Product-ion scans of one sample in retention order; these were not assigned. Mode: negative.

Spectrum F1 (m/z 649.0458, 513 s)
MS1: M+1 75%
vs, over 50%: [649.0465]
s, 20 to 50%: [435.0233]
w, up to 5%: [134.8988; 143.0110; 181.2199; 213.0149; 219.0982; 219.1240; 344.1749; 347.0085; 367.0223; 387.0247; 436.0345; 565.0744; 580.0490; 629.0388]

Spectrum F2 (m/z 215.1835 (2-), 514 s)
vs, over 50%: [125.8725]
s, 20 to 50%: [157.8625]
m, 5 to 20%: [122.8931; 126.8804; 166.9922; 182.8590; 194.9874; 219.1107]
w, up to 5%: [60.5727; 128.9953; 159.0421; 170.8712; 186.8975; 195.0075; 197.1190]

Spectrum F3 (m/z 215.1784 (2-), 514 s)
vs, over 50%: [125.8725]
s, 20 to 50%: [157.8626; 194.9877]
m, 5 to 20%: [126.8809; 128.9954; 153.1281; 166.9926; 182.8600]
w, up to 5%: [60.9259; 116.9951; 122.8935; 159.0428; 167.0100; 170.8697; 191.4545; 195.0072; 197.1193]

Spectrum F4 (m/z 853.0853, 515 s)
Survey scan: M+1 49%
vs, over 50%: [853.0860]
s, 20 to 50%: [60.9229; 60.9259; 702.2623]
m, 5 to 20%: [76.8756; 96.8758; 97.9100; 110.1267; 148.9707; 261.9475; 301.3099; 341.0062; 546.3455; 654.7292]

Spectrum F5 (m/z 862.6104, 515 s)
vs, over 50%: [60.9262]
s, 20 to 50%: [72.8821; 183.0429; 213.0149; 484.5009; 548.9837; 664.2545]

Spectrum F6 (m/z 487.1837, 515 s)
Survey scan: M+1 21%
vs, over 50%: [73.0398; 259.1067; 487.1841]
m, 5 to 20%: [60.9272; 85.0402; 173.0589; 301.7151; 322.9958; 447.0009]
w, up to 5%: [87.9963; 98.0684; 444.2331]

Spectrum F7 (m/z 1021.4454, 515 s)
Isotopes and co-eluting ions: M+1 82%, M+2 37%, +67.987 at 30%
vs, over 50%: [78.9583; 196.0377; 573.1980; 703.6135]
s, 20 to 50%: [187.9168; 259.0552; 308.9695]

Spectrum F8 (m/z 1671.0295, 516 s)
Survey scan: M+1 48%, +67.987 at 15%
vs, over 50%: [327.2329]
s, 20 to 50%: [196.0376; 283.2416; 702.3140]
m, 5 to 20%: [115.0937; 164.0415; 284.2470; 1227.5007]

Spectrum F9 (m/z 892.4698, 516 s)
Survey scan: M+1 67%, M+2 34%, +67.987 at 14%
vs, over 50%: [283.2436; 301.7050; 327.2325]
s, 20 to 50%: [140.0113; 229.1967; 702.4553]
m, 5 to 20%: [97.9252; 105.1174; 304.0204; 691.1618]

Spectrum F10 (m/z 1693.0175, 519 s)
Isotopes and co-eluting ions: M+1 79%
vs, over 50%: [283.2413; 301.6580; 327.2336]
s, 20 to 50%: [328.2340; 701.9550]
m, 5 to 20%: [157.1953; 163.2297; 431.6300; 524.2725; 556.9855; 701.8173]

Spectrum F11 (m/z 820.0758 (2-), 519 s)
vs, over 50%: [820.0809]
s, 20 to 50%: [60.9256]
m, 5 to 20%: [65.7504; 69.1606; 69.6955; 94.1104; 105.8492; 127.0272; 141.6385; 454.5857; 697.8947; 753.5859]

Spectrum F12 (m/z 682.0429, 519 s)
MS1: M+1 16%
vs, over 50%: [453.0338]
s, 20 to 50%: [213.0144; 682.0412]
m, 5 to 20%: [143.0110; 229.0083; 650.0536]
w, up to 5%: [73.0629; 141.9752; 167.8747; 239.0095; 243.9698; 355.8231]

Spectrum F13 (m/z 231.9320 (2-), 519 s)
vs, over 50%: [99.9250; 115.9200; 143.9516; 175.9416; 187.9417]
s, 20 to 50%: [84.9378; 100.9327; 116.9277; 127.8697; 129.9356; 142.9435; 144.9232; 186.9341]
m, 5 to 20%: [85.9459; 113.9407; 128.9280; 147.9465; 157.9306; 159.8594; 160.0455; 181.8966; 218.6715; 218.9240]
w, up to 5%: [101.9408; 137.8981; 141.9352; 159.0412; 212.0036]

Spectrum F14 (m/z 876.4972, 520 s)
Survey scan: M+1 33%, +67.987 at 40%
vs, over 50%: [60.9280; 369.2167; 703.2536]
s, 20 to 50%: [96.9592; 110.0478; 140.0110]

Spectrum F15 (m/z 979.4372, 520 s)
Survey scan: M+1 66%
vs, over 50%: [78.9580]
s, 20 to 50%: [196.0379; 199.7863; 580.2167; 702.8832]

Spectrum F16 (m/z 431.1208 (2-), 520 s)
vs, over 50%: [199.0374; 231.0751]
s, 20 to 50%: [173.0579]
m, 5 to 20%: [60.9245; 60.9277; 171.0564; 187.0976; 231.0102; 370.9937; 390.9961; 411.0035]
w, up to 5%: [57.0086; 59.3037; 93.9596; 143.0501; 148.1187; 200.1450; 266.7469; 350.9864]

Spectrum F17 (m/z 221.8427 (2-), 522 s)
vs, over 50%: [221.8426]
m, 5 to 20%: [162.8386]
w, up to 5%: [133.0442; 154.9921; 161.8943; 176.8366; 177.0346; 186.8732; 201.8799; 202.8862; 203.8320; 203.8758; 204.8834; 218.1483; 218.1737; 219.8461]

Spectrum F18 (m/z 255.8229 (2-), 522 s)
vs, over 50%: [219.8456]
w, up to 5%: [112.9849]

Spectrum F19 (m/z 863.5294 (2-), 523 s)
vs, over 50%: [215.0580]
s, 20 to 50%: [215.0321]
m, 5 to 20%: [242.7420; 367.0167; 393.1404; 435.0176; 458.1446; 603.0143; 693.0693; 752.7168]

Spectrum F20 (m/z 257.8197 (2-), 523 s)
vs, over 50%: [221.8426]
s, 20 to 50%: [219.8456]
w, up to 5%: [257.8199]

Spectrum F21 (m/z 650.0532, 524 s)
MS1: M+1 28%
vs, over 50%: [650.0502]
s, 20 to 50%: [215.1671; 215.1941]
m, 5 to 20%: [213.0140; 301.7053; 435.0222; 436.0281]
w, up to 5%: [132.9362; 295.8636; 331.6887; 390.2392; 633.3990]

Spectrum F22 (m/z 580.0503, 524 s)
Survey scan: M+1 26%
vs, over 50%: [580.0504]
m, 5 to 20%: [367.0356]
w, up to 5%: [59.0128; 188.7705; 238.1786; 301.7081; 347.0300; 491.0462; 559.0369; 560.0429]

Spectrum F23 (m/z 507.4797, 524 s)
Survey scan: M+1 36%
vs, over 50%: [507.4788]
s, 20 to 50%: [215.7747]
w, up to 5%: [50.0016; 118.0550; 168.0857; 447.0030]

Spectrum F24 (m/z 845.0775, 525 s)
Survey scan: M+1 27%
vs, over 50%: [60.9222; 702.3546; 845.0744]
s, 20 to 50%: [144.1863; 170.0060]

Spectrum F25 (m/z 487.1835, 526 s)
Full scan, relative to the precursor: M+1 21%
vs, over 50%: [73.0397; 259.1068; 487.1834]
m, 5 to 20%: [60.9250; 60.9280; 85.0397; 173.0581]
w, up to 5%: [53.9645; 56.9723; 355.9485]

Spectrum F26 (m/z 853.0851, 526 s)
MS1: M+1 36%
vs, over 50%: [219.0887; 853.0799]
s, 20 to 50%: [219.1119]
m, 5 to 20%: [117.9167; 160.1651; 181.9097; 362.1563]

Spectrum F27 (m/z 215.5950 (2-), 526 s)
vs, over 50%: [125.8724]
s, 20 to 50%: [157.8626]
m, 5 to 20%: [126.8804; 166.9918; 194.9869]
w, up to 5%: [60.9264; 122.8933; 128.9946; 159.0423; 170.8703; 182.8592; 195.0060]

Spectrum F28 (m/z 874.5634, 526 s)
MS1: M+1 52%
vs, over 50%: [219.0870; 279.2327]
s, 20 to 50%: [326.0101]
m, 5 to 20%: [255.8978; 301.2223; 662.4009; 733.9815]

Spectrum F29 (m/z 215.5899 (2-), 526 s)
vs, over 50%: [125.8724]
s, 20 to 50%: [157.8625]
m, 5 to 20%: [126.8802; 194.9876]
w, up to 5%: [122.8932; 128.9953; 166.9925; 170.8706; 182.8597; 195.0061; 197.1190; 219.0763]

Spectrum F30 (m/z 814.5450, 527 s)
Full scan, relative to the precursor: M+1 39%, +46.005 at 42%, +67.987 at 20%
vs, over 50%: [279.2334]
m, 5 to 20%: [60.9235; 78.9580; 168.0420; 277.2198; 327.2336; 701.4854; 701.6243; 755.0013]
w, up to 5%: [60.9265; 62.0107; 126.9192; 150.8842; 240.1299; 274.7026; 506.6880]

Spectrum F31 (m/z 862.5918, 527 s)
vs, over 50%: [213.0157]
s, 20 to 50%: [212.9936; 532.1285; 834.7446]

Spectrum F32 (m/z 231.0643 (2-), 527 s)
vs, over 50%: [231.0639]
s, 20 to 50%: [99.9248; 159.0423; 167.0673; 175.9418; 187.9417; 190.9924; 211.0004]
m, 5 to 20%: [60.5823; 100.9325; 115.9199; 116.9278; 127.8694; 129.9355; 140.9594; 142.9431; 143.9516; 144.9225; 147.0607; 156.9556; 159.8599; 181.8968; 182.9866; 184.9498; 186.9347; 187.0737; 210.9810; 218.6794]

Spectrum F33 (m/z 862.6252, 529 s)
vs, over 50%: [60.9249; 60.9282; 213.0155]
s, 20 to 50%: [548.4888; 580.6659; 841.0749]

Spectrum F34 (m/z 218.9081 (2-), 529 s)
vs, over 50%: [160.8417; 174.9894]
s, 20 to 50%: [158.8927; 170.9870; 178.9930; 190.9926; 198.9817; 199.0000; 201.8341]
m, 5 to 20%: [52.9036; 60.5739; 61.9873; 72.1193; 127.8694; 129.8663; 132.9906; 142.8975; 142.9913; 145.1064; 154.9927; 157.8850; 159.8933; 175.0373; 184.8767; 186.8881; 199.0168; 201.8797; 202.8871]

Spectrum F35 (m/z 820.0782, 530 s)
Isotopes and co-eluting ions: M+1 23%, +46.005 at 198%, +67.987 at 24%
vs, over 50%: [820.0713]
s, 20 to 50%: [60.9243; 60.9275; 701.4568]
m, 5 to 20%: [297.9122; 300.2974; 478.8684; 524.6622]

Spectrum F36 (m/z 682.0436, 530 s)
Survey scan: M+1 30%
vs, over 50%: [453.0340]
s, 20 to 50%: [213.0142; 682.0425]
m, 5 to 20%: [60.9249; 60.9279; 92.9949; 143.0109; 160.8421; 229.0104; 650.0516]
w, up to 5%: [239.0095; 294.8852; 310.2987; 418.2632]

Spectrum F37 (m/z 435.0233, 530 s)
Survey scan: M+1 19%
vs, over 50%: [435.0236]
w, up to 5%: [60.9249; 60.9281; 122.1340; 192.0089; 327.0057; 347.0121; 354.9862; 367.0197; 374.9892; 395.0039; 405.0287; 415.0114]

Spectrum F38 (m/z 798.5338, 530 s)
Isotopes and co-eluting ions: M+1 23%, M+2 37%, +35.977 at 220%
vs, over 50%: [60.9239; 255.2340; 275.2038]
s, 20 to 50%: [64.9360; 129.0559; 160.0147; 506.8914; 701.9849; 702.0943]

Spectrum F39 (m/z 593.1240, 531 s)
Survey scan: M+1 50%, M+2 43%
vs, over 50%: [89.0419]
s, 20 to 50%: [340.9826; 593.1236]
m, 5 to 20%: [218.9947; 219.0192; 282.9969; 413.0234; 415.0023; 431.0352]
w, up to 5%: [54.9034; 68.0563; 104.0268; 104.0643; 112.0341; 163.0614; 396.9899; 398.9735; 465.7761; 475.7111]

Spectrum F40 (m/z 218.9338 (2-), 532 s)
vs, over 50%: [160.8417; 174.9894]
s, 20 to 50%: [129.8663; 170.9872; 178.9930; 198.9825; 199.0002; 201.8341]
m, 5 to 20%: [60.5745; 132.9902; 135.0234; 142.8979; 142.9923; 143.8987; 154.9919; 158.8922; 159.8936; 175.0372; 179.0090; 184.8766; 190.9922; 199.0181; 201.8800; 202.8887]

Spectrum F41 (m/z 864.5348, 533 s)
vs, over 50%: [213.0166; 214.0179]
s, 20 to 50%: [127.0020; 177.2056; 617.2930]

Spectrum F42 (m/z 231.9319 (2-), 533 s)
vs, over 50%: [99.9248; 115.9200; 175.9414; 187.9419]
s, 20 to 50%: [84.9377; 100.9327; 116.9277; 127.8695; 129.9358; 142.9434; 143.9516; 144.9229; 186.9344]
m, 5 to 20%: [60.9262; 85.9458; 113.9409; 128.9281; 141.9360; 147.9466; 157.9314; 159.8603; 181.8976; 218.9245]
w, up to 5%: [98.9534; 119.7701; 160.0456; 168.5311; 212.0013]

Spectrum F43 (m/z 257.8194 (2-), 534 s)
vs, over 50%: [221.8425]
s, 20 to 50%: [219.8455]
m, 5 to 20%: [215.0585]
w, up to 5%: [215.0324; 257.8201]

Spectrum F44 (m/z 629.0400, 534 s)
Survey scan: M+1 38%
vs, over 50%: [629.0399]
m, 5 to 20%: [60.9283]
w, up to 5%: [144.8716; 160.8407; 335.9399; 416.0313; 437.0000; 452.1300; 564.8297; 582.1328; 609.0320]

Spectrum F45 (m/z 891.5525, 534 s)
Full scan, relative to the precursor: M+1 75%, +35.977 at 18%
vs, over 50%: [218.1655]
s, 20 to 50%: [444.4149; 519.3192; 598.6211]
m, 5 to 20%: [110.9021; 243.8874; 778.5969]

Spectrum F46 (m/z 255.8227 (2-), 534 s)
vs, over 50%: [219.8456]
w, up to 5%: [112.9848; 217.8503]

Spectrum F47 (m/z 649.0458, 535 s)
vs, over 50%: [649.0463]
s, 20 to 50%: [215.1801; 435.0225]
w, up to 5%: [83.9922; 213.0144; 347.0146; 367.0175; 387.0259; 501.0130; 580.0479; 629.0377]

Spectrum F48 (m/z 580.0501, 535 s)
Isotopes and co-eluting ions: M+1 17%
vs, over 50%: [580.0504]
m, 5 to 20%: [367.0366]
w, up to 5%: [56.0685; 59.0127; 59.8920; 164.1319; 218.9355; 279.0887; 491.0448; 521.2163; 559.0360; 560.0431]

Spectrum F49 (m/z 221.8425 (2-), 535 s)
vs, over 50%: [221.8426]
m, 5 to 20%: [162.8386]
w, up to 5%: [60.9253; 60.9284; 115.9194; 121.0285; 133.0438; 154.9920; 155.9949; 161.8933; 176.8368; 176.9055; 186.8728; 201.8802; 202.8871; 203.8317; 203.8758; 204.8841; 219.8442]

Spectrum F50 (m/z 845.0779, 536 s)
vs, over 50%: [845.0769]
s, 20 to 50%: [60.9255; 60.9284; 62.0668; 667.0800; 701.9004]

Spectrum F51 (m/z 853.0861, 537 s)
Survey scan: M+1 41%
vs, over 50%: [853.0850]
m, 5 to 20%: [82.0168; 208.8057; 411.4059; 465.1616]

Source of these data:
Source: Danio rerio
Mass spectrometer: Thermo Q Exactive HF-X Orbitrap
Run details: material: muscle; time: 4 weeks; method: reversed phase C18, positive/negative switching, lipidomics; genotype: tango2 mutant; chromatography: Reversed phase; ACQUITY UPLC BEH C18 (100 x 2.1mm,1.7um)
Study: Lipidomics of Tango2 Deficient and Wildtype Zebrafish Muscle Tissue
